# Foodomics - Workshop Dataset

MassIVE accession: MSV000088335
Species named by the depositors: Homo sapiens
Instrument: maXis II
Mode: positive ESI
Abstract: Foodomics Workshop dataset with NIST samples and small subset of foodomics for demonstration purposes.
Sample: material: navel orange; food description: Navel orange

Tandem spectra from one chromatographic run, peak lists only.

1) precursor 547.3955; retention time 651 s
strong (>30%): 547.3977
medium (5-30%): 109.0991 243.1587 265.1354 409.3311 437.3609 459.3479
weak (<5%): 155.1396 271.1880 298.3441 460.3510

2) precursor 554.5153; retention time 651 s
strong (>30%): 551.6329
medium (5-30%): 264.2691 282.2778 283.2774 536.5060 537.5087 552.6349
weak (<5%): 107.0843 109.1008 121.0979 247.2376 272.2564 280.2563 298.3106 518.4953 538.5059

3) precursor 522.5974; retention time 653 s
strong (>30%): 522.5983
weak (<5%): 270.3166 382.3349

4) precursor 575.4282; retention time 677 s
strong (>30%): 575.4290
medium (5-30%): 265.2504 271.1899 293.1718 409.3322 437.3600 465.3942 466.3926
weak (<5%): 81.0705 95.0842 121.1005 135.1144 272.1930 438.3633 459.3441 487.3701 488.3751 573.4987

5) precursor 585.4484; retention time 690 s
strong (>30%): 585.4482
medium (5-30%): 311.2928
weak (<5%): 280.2643 529.3798 558.0184

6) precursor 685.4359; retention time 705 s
strong (>30%): 685.4363
weak (<5%): 609.3906

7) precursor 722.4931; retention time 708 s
strong (>30%): 685.4375
medium (5-30%): 148.9962 495.2662 551.3304 552.3339 607.3928 608.3967 663.4567 664.4585 686.4407
weak (<5%): 496.2726

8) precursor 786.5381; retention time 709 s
strong (>30%): 124.0861 125.0811
medium (5-30%): 123.0909 126.0670 184.0725 187.0339 495.2639 551.3279 552.3312 607.3828 663.4566 664.4514
weak (<5%): 126.0853 601.5241 608.3901

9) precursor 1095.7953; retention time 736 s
strong (>30%): 1095.7897
medium (5-30%): 309.2808
weak (<5%): 310.2829

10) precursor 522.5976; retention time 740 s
strong (>30%): 522.5966
weak (<5%): 298.3469

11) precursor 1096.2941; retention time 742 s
strong (>30%): 1096.2952
medium (5-30%): 309.2782
weak (<5%): 1093.8223

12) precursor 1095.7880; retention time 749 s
strong (>30%): 1095.7957
medium (5-30%): 309.2788
weak (<5%): 310.2857

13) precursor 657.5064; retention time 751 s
strong (>30%): 657.5076
medium (5-30%): 353.2682 375.2519 409.3344 569.4418

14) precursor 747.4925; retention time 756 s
strong (>30%): 148.9958 621.4829 745.4728 747.4955
medium (5-30%): 184.0719 301.2162 467.2505 599.5010 600.5084 601.5189 602.5175 622.4883 623.5005 624.5083 744.4740
weak (<5%): 109.0978 469.2667 619.4852

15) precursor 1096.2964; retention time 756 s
strong (>30%): 1096.2941
medium (5-30%): 309.2773 310.2818

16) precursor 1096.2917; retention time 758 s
strong (>30%): 1096.2924
medium (5-30%): 309.2767
weak (<5%): 310.2787 1093.8087
